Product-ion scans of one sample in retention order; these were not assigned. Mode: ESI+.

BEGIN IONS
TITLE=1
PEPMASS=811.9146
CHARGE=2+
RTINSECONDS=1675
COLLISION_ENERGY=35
737.4722 100
680.9716 42
736.6495 28
680.1071 20
788.8336 19
1166.4398 17
723.5952 13
794.1229 12
1165.4314 12
667.0164 11
789.4902 8
666.1860 7
1223.5208 7
1164.4723 7
728.6201 5
722.8187 5
1067.4341 5
1222.5012 4
1066.4525 4
1167.5959 3
995.3984 3
308.2349 3
996.4438 3
795.0113 2
1065.4546 2
1221.5408 2
1360.7273 2
802.3981 2
456.2946 2
1224.5500 2
803.0128 2
994.3802 1
671.5107 1
682.0995 1
727.4875 1
439.2042 1
END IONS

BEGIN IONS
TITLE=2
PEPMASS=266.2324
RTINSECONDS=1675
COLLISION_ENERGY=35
237.9542 100
202.0795 52
166.1725 10
174.1296 8
248.1824 7
167.1529 6
223.0522 5
175.0668 5
257.1066 4
225.1599 4
257.8076 4
249.0900 3
195.1676 2
244.0812 2
230.1716 2
206.7715 1
176.0656 1
138.1556 1
196.9855 1
END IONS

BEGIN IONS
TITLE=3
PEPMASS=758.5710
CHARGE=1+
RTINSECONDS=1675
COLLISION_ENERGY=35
476.4495 100
740.0027 72
478.2288 63
299.1553 59
539.5072 53
280.9698 52
502.4722 50
628.4235 48
249.1515 46
674.7478 45
298.2547 44
696.3311 40
690.7784 36
494.4712 28
305.7540 28
712.0207 28
649.9036 25
716.0149 24
687.2859 23
596.5897 22
669.7298 19
741.5513 16
731.5726 16
496.4509 15
617.4014 14
646.3060 14
END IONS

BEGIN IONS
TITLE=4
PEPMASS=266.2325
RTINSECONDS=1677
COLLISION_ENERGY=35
238.0727 100
202.0863 69
174.0432 9
249.2622 9
166.0924 8
257.8156 7
167.1119 7
248.1227 3
225.1141 3
138.1164 3
203.1015 3
175.1318 2
195.1930 2
194.1530 1
251.2630 1
221.2168 1
184.1581 1
154.0470 1
END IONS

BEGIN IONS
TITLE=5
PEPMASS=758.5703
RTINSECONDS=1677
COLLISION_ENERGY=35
281.0927 100
502.0712 65
714.1400 44
478.2103 30
511.3687 27
740.0535 19
496.3529 19
714.8118 18
678.1450 15
740.7535 14
660.0359 13
534.0736 8
741.4713 8
502.8455 4
END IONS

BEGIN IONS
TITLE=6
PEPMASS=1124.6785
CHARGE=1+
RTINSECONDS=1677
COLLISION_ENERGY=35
1066.5863 100
1106.5598 30
1065.7510 24
995.5981 7
1096.6714 4
1038.5757 4
1067.6824 2
864.4032 2
994.5288 2
899.5229 1
1022.6826 1
1062.5924 1
1107.7007 1
END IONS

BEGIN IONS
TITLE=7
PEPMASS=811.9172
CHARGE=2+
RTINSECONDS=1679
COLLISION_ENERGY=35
737.4046 100
680.9684 42
736.6677 29
788.9399 28
680.2722 23
723.2939 15
1165.6122 15
1166.5406 13
666.9084 12
1223.4675 9
794.5118 8
728.5842 6
1066.3829 6
1065.4319 5
666.1989 5
802.5984 5
1164.4364 5
1067.4016 4
793.8492 3
308.1636 3
995.4599 3
682.5202 3
1167.5586 3
724.0100 3
738.4783 3
1222.5876 3
996.3936 2
790.0048 2
456.1939 2
1221.6541 2
1360.6476 1
1224.6389 1
780.4998 1
627.3503 1
671.5648 1
557.4366 1
END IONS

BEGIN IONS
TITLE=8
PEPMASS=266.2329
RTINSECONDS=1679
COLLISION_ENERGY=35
237.9193 100
201.9908 46
249.1347 17
174.0791 11
166.0785 8
167.1133 7
222.9219 7
248.2194 5
258.2399 4
195.0741 3
257.3226 3
177.1527 3
239.0742 2
138.0679 2
224.9100 2
175.0109 2
230.0075 2
119.0882 1
END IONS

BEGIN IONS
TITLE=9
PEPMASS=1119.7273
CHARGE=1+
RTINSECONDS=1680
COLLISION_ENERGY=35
1059.8125 100
969.2848 52
1075.5336 36
915.3357 31
778.5308 22
END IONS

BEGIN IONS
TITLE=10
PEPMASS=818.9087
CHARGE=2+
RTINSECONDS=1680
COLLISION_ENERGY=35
786.6898 100
736.6186 57
680.1655 52
778.0540 49
1164.4840 35
1165.5637 18
1065.5140 16
744.4763 15
801.4774 14
665.9861 13
722.6589 13
1221.4789 12
787.6236 9
994.5605 8
735.9702 7
688.1099 7
1066.4438 7
1358.4866 6
737.4362 6
571.3203 6
809.6408 6
642.3710 5
808.5186 5
1359.5736 5
455.1428 5
728.1044 4
779.0545 4
1222.4161 4
472.2077 4
308.1319 4
795.6493 4
800.6157 4
764.2197 4
666.8271 3
1166.6177 3
1136.6678 3
END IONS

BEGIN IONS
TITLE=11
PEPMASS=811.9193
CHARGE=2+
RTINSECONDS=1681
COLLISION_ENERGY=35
737.5408 100
736.8648 81
680.9991 57
788.9904 38
680.1540 28
1166.5397 17
666.9507 15
1165.5122 14
794.3565 14
723.5795 13
1067.4717 12
1223.5825 10
728.4603 10
1164.5089 9
722.8763 8
1066.4827 7
1222.5889 7
802.5896 6
666.0869 6
1065.4797 5
738.3875 5
1167.4835 5
996.4785 4
995.4079 3
682.1251 3
456.1829 3
1221.5972 3
1360.5898 2
556.2503 2
658.2330 2
309.1456 2
781.4968 2
308.2041 2
1039.4773 2
793.6395 2
1068.4500 2
END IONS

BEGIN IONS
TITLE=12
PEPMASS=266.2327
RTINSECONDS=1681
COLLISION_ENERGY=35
237.9965 100
202.0824 44
249.2947 14
167.0697 10
173.9922 10
166.0330 9
257.8362 6
222.9056 4
138.1381 2
250.9022 2
221.9818 2
221.0556 1
174.9901 1
203.1112 1
182.2265 1
195.1612 1
END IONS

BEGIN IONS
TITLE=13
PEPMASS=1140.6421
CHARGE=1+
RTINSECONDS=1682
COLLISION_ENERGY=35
1082.5789 100
1122.6887 35
1081.5546 33
1121.8158 14
1112.6287 4
1054.5356 3
1083.5598 3
1011.5729 2
1010.5986 2
915.4442 2
1111.7812 1
1053.6143 1
END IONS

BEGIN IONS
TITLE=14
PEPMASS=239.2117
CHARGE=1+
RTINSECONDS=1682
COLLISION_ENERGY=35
221.0765 100
193.2068 57
229.9935 43
133.1132 39
211.0031 25
127.1507 24
203.0100 22
194.9653 20
198.0759 19
143.1279 19
133.9777 17
76.9761 17
99.1177 14
224.0266 14
107.1393 12
167.0337 11
81.0175 9
166.1078 8
221.8552 8
110.1096 7
209.8920 7
149.9697 5
105.0168 5
151.0468 5
204.1340 5
169.0726 5
167.8007 5
171.0992 4
195.9358 4
139.0536 4
END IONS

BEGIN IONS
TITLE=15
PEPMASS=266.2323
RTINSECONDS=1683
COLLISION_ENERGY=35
237.9307 100
202.0714 53
166.1074 11
174.0651 10
258.0877 9
249.2872 7
223.0048 6
167.0925 5
138.1544 4
195.2241 3
203.0754 3
221.1182 3
256.9795 2
251.0264 2
242.7866 2
238.9413 2
221.9946 1
220.1537 1
139.1333 1
171.8225 1
175.1154 1
250.0440 1
END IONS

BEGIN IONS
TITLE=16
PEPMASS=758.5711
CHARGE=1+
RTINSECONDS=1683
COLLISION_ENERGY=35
281.1273 100
686.0230 86
740.1282 80
496.3098 74
743.0106 68
697.9521 58
502.2802 54
595.8925 43
585.5019 32
584.1439 28
414.9551 28
326.9692 25
324.9084 23
502.9019 22
448.5217 21
308.9179 19
267.2303 17
504.3217 17
571.3530 14
653.0934 13
341.3151 11
678.1906 9
END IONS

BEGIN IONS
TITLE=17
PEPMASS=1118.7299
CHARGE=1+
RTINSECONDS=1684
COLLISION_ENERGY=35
1064.4807 100
610.1968 77
450.8563 74
988.2499 60
END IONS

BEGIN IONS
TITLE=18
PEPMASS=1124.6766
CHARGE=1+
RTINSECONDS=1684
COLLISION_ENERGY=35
1066.6049 100
1106.6372 28
1065.6990 21
995.6001 7
1038.6613 4
1067.6155 4
1096.6539 3
1105.5989 3
994.6455 2
864.7051 2
1062.6079 2
899.5139 1
1107.7496 1
912.5317 1
863.5553 1
END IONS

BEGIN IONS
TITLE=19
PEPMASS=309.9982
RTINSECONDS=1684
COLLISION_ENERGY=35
282.0190 100
246.0710 55
267.9934 39
244.0831 27
204.0264 15
201.9380 10
247.0691 8
209.0814 6
176.9899 5
245.1057 5
208.0973 4
210.0496 3
211.1281 3
175.0231 3
180.0528 2
240.0782 2
225.0043 2
218.1074 1
292.1930 1
END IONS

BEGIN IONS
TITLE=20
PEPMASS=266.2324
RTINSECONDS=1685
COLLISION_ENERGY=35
238.0168 100
202.0127 57
166.1668 16
248.0983 8
174.0771 7
195.2223 6
167.0920 4
258.2239 4
202.9767 3
138.1211 3
248.9361 2
223.1188 2
221.0812 2
178.2215 1
176.0163 1
239.1071 1
END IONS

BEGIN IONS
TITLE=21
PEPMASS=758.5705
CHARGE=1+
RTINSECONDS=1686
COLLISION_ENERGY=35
502.4125 100
281.1849 77
667.8864 66
660.2020 61
578.0358 53
574.9461 46
653.1699 41
726.0740 35
573.5695 33
730.2505 30
496.2604 29
536.4608 28
383.2752 27
612.7584 27
478.2204 25
583.2975 19
714.3679 19
549.0031 18
381.0476 16
705.7563 15
503.0903 12
594.0169 11
740.4044 10
415.0613 9
741.4598 7
628.0082 7
419.6987 6
END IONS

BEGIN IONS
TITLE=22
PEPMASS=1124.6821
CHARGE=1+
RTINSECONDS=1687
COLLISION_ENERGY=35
1066.6172 100
1106.5703 27
1065.9579 20
995.6171 7
1067.5167 4
1096.5884 3
1038.6250 3
864.5256 2
994.6915 2
1062.6884 2
899.6196 1
1107.7253 1
863.5200 1
1037.8472 1
949.4762 1
END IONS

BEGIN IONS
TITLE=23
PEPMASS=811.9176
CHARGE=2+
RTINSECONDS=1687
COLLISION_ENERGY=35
737.5024 100
680.9271 50
736.7149 50
788.9822 30
680.2293 23
723.1588 16
1166.5128 14
666.8033 12
794.1116 12
1165.5604 10
1164.8113 8
728.4764 7
1222.6533 7
1223.5981 6
723.8702 5
665.9476 5
738.5234 5
1066.4888 5
1067.5808 5
802.5925 4
795.1904 4
995.6229 4
1167.6121 3
671.8246 3
308.1156 2
996.5603 2
1065.3928 2
1360.7385 2
1113.3621 2
1224.6716 2
456.0984 2
994.5535 2
1068.7087 2
789.9503 2
1221.3866 2
667.5076 2
END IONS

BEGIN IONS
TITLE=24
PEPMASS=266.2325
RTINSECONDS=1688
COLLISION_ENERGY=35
237.9888 100
202.0817 48
249.1179 45
174.1890 7
167.1550 7
166.0556 7
248.1889 5
222.0564 4
203.0809 4
258.2750 4
239.1274 3
175.0737 3
222.9732 3
138.1241 3
182.1730 2
195.2323 2
216.0389 2
225.1432 2
118.9458 1
235.0306 1
196.9089 1
206.0294 1
176.9665 1
END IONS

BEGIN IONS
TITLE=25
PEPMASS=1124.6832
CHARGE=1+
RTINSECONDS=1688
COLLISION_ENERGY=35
1066.6432 100
1106.5955 28
1065.8486 19
995.6359 9
1096.6902 4
1038.6306 4
1067.7079 3
1105.8159 3
864.6619 2
899.4495 2
1062.7238 2
994.6609 2
1107.7083 1
949.5645 1
863.7377 1
END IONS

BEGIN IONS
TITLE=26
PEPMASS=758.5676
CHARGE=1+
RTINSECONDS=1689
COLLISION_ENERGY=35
496.3667 100
713.8259 64
295.7539 58
221.1211 42
456.2650 41
736.5291 39
570.3129 33
668.3090 33
478.3427 33
526.3123 31
341.0552 30
726.6249 25
708.2029 25
502.3216 24
513.2513 23
281.0818 21
612.2377 17
429.0155 13
575.5984 11
313.2599 11
355.3726 10
686.8563 8
740.2558 8
END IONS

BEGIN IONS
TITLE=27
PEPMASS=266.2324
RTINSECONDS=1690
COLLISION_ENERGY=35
238.0566 100
202.0681 57
249.1636 41
167.1051 9
166.0048 7
238.9849 6
174.0840 5
248.1470 5
222.2712 4
257.7621 4
223.0775 3
195.0615 3
138.0818 2
219.9680 2
203.1769 2
221.1567 2
175.1959 2
118.9505 2
END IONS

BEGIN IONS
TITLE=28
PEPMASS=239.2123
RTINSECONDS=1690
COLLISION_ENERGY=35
229.8144 100
133.0775 57
221.2026 40
202.0769 37
211.0743 37
155.1235 22
89.1124 18
161.1163 18
153.0867 17
224.2476 17
239.2097 17
104.9689 16
197.1332 13
198.0289 11
208.1625 11
131.1697 10
150.9365 10
204.1736 10
180.2333 10
139.1057 9
209.2536 8
176.8253 7
167.0405 7
211.9520 6
194.1650 6
180.8715 5
129.9971 5
237.2366 4
202.9619 3
163.0015 3
123.0945 3
96.9606 3
143.9882 3
85.1056 2
END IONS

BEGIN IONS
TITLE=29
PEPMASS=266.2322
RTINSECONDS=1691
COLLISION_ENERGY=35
237.9977 100
202.0437 48
166.0824 9
167.0941 6
174.0515 5
137.9387 3
202.9563 2
214.8214 2
174.9891 1
230.0169 1
END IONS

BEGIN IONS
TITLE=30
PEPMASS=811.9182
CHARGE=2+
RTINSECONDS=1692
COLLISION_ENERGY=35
737.4747 100
736.7494 49
680.7356 49
789.0244 28
1166.4961 16
794.1668 14
681.4980 14
723.2729 13
679.9449 11
666.7995 10
1165.5312 9
1066.5059 6
1223.5490 6
1164.5586 6
1067.5342 5
1222.5459 5
728.5803 5
666.1693 4
802.6730 4
1167.5059 4
738.4247 3
667.5294 3
308.2122 3
996.5300 2
1221.6802 2
1224.5773 2
781.1201 2
729.6164 2
1065.4360 2
995.5337 2
456.2911 2
671.7482 2
309.2332 2
715.5483 2
1068.6599 1
795.0051 1
END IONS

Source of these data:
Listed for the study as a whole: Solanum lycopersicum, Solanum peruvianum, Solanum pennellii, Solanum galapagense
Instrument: LTQ-FT (Thermo Fisher Scientific)
Sample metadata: cultivar: LA1408; tissue: fruit; organism: Solanum galapagense
Dataset: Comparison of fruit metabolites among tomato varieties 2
